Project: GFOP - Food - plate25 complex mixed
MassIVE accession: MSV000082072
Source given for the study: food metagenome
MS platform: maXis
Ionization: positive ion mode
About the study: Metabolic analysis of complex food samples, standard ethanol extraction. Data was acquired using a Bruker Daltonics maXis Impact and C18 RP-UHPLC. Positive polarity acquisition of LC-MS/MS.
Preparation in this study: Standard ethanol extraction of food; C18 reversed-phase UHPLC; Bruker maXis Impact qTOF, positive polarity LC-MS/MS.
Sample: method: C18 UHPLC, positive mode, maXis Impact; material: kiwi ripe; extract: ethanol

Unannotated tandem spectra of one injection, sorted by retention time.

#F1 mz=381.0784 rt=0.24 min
110.0110 5
143.0155 13
155.0228 19
161.0286 14
170.0304 6
173.0300 13
182.0327 9
191.0377 19
200.0413 39
201.0080 6
203.0506 100
209.0485 6
219.0210 7
381.0787 62

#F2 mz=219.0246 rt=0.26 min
82.0643 5
84.0791 5
88.0367 3
94.0623 3
96.0789 4
108.0773 3
126.0893 19
128.0690 25
136.0744 4
154.0832 10
172.0945 100
173.0994 6
174.1022 3
200.0913 6

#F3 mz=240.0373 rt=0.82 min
98.0128 6
101.9953 7
111.0043 65
115.0053 5
115.0355 7
120.0061 14
129.0169 28
133.0473 7
139.0008 100
140.0018 7
140.9815 6
157.0091 18
157.0472 21
186.9899 7

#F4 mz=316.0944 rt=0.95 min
139.0300 29
141.0083 6
167.0250 37
185.0362 100
186.0382 11
196.0045 45
196.0524 46
197.0535 11
198.0484 8
224.0467 8
224.0838 6
242.0565 9
270.0875 30
271.0917 11

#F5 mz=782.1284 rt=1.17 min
144.0791 100
145.0823 10
161.1052 24
162.1089 4
622.0281 21
623.0353 3

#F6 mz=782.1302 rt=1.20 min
144.0786 100
145.0820 9
161.1047 24
162.1086 3
622.0290 23
623.0297 3

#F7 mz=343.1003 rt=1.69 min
85.0292 3
135.0429 13
145.0269 11
163.0370 100
164.0407 8
181.0475 10

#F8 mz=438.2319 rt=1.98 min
208.1029 4
225.1183 3
307.1715 12
410.1988 6
438.2302 100

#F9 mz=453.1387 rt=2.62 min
123.0417 15
124.0461 5
139.0366 100
140.0411 9
147.0405 20
148.0444 5
165.0536 15
207.0619 8
291.0843 7

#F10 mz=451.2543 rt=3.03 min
72.0802 12
123.0428 4
136.0739 11
139.0366 14
143.1160 100
144.1204 6
165.0519 12
171.1114 60
171.1461 7
182.0782 32
183.0822 3
270.1809 3
281.1471 30
282.1515 4

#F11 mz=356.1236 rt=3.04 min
84.0456 12
86.0956 16
101.0690 7
139.0377 7
141.1012 5
157.0957 6
157.1346 19
158.0795 100
175.1061 44
239.0767 6
288.1907 6
311.0595 5
356.1232 41

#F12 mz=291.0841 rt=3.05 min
111.0448 4
119.0475 7
123.0426 62
124.0447 4
139.0376 100
140.0396 5
143.0483 5
144.0804 6
147.0420 34
151.0748 4
161.0579 19
165.0520 5
179.0686 4
207.0628 12

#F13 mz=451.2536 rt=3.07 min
137.0576 100
138.0657 9
143.1166 17
171.1104 14
179.0686 30
182.0813 7
185.0380 8
235.0932 10
253.1096 6
271.1205 7
281.1517 8
293.0982 6
327.0750 6

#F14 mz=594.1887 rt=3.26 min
158.0815 20
209.0918 10
231.0411 57
259.0735 44
261.0868 19
293.0605 15
299.0520 12
317.0602 38
334.0868 100
335.0902 21
336.0823 13
362.0818 32
363.0821 12
465.1502 9

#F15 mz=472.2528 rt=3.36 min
110.0694 23
136.0747 37
143.0792 15
143.1156 81
144.1177 11
156.0760 100
171.1108 48
200.1014 33
242.1475 19
269.1597 16
271.1378 16
292.1262 14
335.1745 12
363.1679 12

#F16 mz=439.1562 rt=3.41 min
111.1154 10
187.1035 7
212.1279 6
439.1572 100

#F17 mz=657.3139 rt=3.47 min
129.1003 54
136.0743 47
157.0950 100
167.0805 20
185.0895 43
197.1286 20
205.0985 74
233.0917 18
325.2203 40
330.1413 28
348.1539 33
538.2607 40
541.2689 68
541.7690 41

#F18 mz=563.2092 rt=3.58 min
86.0968 8
118.0843 9
129.1014 7
189.1244 15
203.0498 18
231.0967 42
241.0819 12
259.0895 50
260.0938 10
326.1738 8
353.1343 7
354.1654 11
372.1805 10
563.2114 100

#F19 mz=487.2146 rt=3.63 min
110.0686 6
120.0767 4
129.0990 4
333.0759 10
335.0969 10
403.1550 13
487.2132 100

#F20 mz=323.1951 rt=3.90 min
86.0955 11
119.0475 12
136.0741 100
137.0577 6
137.0789 9
147.0469 5
151.0750 23
193.0841 28
194.0861 6
202.1068 5
210.1116 27
211.1148 6

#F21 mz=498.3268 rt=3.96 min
70.0661 10
86.0953 19
120.0772 11
158.0793 49
171.1098 12
175.1055 100
176.1075 9
183.1473 61
187.1440 18
211.1419 55
288.1879 25
385.2432 39
386.2458 13
498.3284 33

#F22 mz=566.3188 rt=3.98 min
72.0806 14
129.1011 40
136.0744 26
157.0942 39
173.1265 18
193.0856 24
201.1214 22
210.1097 100
211.1172 11
237.1209 20
256.1637 29
311.1584 64
312.1635 9
357.2116 12

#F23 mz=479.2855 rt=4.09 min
72.0809 18
136.0735 47
137.0762 5
143.1157 87
144.1189 8
151.0712 9
171.1113 52
172.1139 5
193.0845 35
210.1103 100
211.1143 15
235.1357 5
270.1808 6
309.1791 18

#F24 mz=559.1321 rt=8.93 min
223.0638 6
224.0623 4
225.0478 8
227.0365 4
285.0081 3
287.0022 6
299.0565 6
300.0615 5
301.0584 7
355.0696 5
356.0673 4
357.0656 14
373.0945 4
559.1303 100

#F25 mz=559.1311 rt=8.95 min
223.0605 9
224.0548 4
225.0405 6
226.0456 6
227.0353 6
300.0625 5
301.0587 7
357.0699 8
361.0229 5
559.1302 100

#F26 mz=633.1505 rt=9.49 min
223.0608 6
225.0574 4
227.0378 3
299.0620 4
301.0571 8
355.0661 8
356.0629 5
357.0692 14
358.0699 6
360.0316 2
361.0217 4
372.1061 3
373.0964 4
633.1508 100

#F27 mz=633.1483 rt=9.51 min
223.0612 11
225.0564 7
285.0052 5
286.0102 4
299.0627 6
300.0592 6
301.0583 7
355.0677 9
356.0712 5
357.0670 14
358.0708 5
361.0285 4
373.0961 5
633.1509 100

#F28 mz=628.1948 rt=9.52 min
223.0613 57
224.0622 12
225.0414 31
266.9938 12
281.0507 17
285.0072 43
286.0106 10
299.0603 61
300.0602 11
355.0679 100
356.0692 37
357.0674 21
359.0282 16
371.0996 23

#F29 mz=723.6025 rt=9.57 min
184.0704 2
723.6018 100

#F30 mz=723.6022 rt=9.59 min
184.0722 16
723.6010 100

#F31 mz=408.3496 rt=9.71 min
86.0955 4
124.9980 8
184.0714 100
264.2675 52
265.2699 14

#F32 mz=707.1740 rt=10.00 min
184.0714 7
223.0634 8
224.0643 4
299.0596 4
300.0616 5
301.0613 6
355.0675 10
356.0679 7
357.0664 14
360.0253 7
361.0222 5
373.0971 4
431.0849 4
707.1699 100

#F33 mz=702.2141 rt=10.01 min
184.0710 13
223.0620 37
281.0491 14
285.0056 25
297.0776 11
299.0595 43
300.0614 12
341.0177 12
355.0680 100
356.0702 27
357.0685 16
359.0270 37
371.1005 25
429.0859 17

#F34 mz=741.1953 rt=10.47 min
147.0635 17
149.0428 42
167.0530 35
184.0714 24
225.0411 21
239.0923 27
281.0481 28
299.0605 100
300.0617 25
341.0162 20
355.0673 20
359.0276 51
360.0291 17
415.0356 25

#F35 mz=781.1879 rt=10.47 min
184.0717 23
225.0601 7
285.0064 10
299.0617 13
355.0698 27
356.0701 18
357.0663 23
359.0276 8
360.0274 8
361.0249 8
371.1021 6
373.1006 8
431.0844 6
781.1876 100

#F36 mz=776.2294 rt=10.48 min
184.0710 83
223.0596 33
225.0431 12
285.0075 23
297.0803 11
299.0606 44
341.0159 12
355.0680 100
356.0695 30
357.0689 17
359.0248 30
360.0264 15
371.1009 32
429.0885 19

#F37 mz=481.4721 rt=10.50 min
225.2295 15
226.2146 80
227.2188 10
243.2399 9
254.2437 5
281.2922 9
282.2774 100
283.2801 17
284.2824 4
299.3029 18

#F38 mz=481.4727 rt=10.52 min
197.2005 5
198.1866 12
215.2070 5
225.2290 10
226.2148 98
227.2175 15
243.2418 14
281.2935 13
282.2762 100
283.2763 12
310.3099 16

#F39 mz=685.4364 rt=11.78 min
685.4363 100

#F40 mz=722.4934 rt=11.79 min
439.2015 6
495.2645 35
496.2690 10
551.3285 40
552.3311 15
553.3340 2
607.3921 38
608.3946 19
609.3956 3
663.4541 32
664.4582 16
665.4608 3
685.4356 100
686.4395 29

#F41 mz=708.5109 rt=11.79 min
439.2011 11
495.2652 77
496.2661 22
551.3273 80
552.3341 36
553.3376 8
607.3916 100
608.3957 34
663.4564 90
664.4544 44
665.4690 9

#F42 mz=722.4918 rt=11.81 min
439.2050 6
495.2645 29
496.2707 11
497.2746 4
551.3286 36
552.3348 13
553.3291 3
607.3922 33
608.3951 15
609.3988 4
663.4540 24
664.4558 9
685.4358 100
686.4382 26

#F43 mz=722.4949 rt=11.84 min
439.2079 9
495.2656 26
496.2702 10
551.3245 34
552.3292 15
553.3493 4
607.3887 43
608.3979 17
663.4545 37
664.4525 13
685.4373 100
686.4409 23
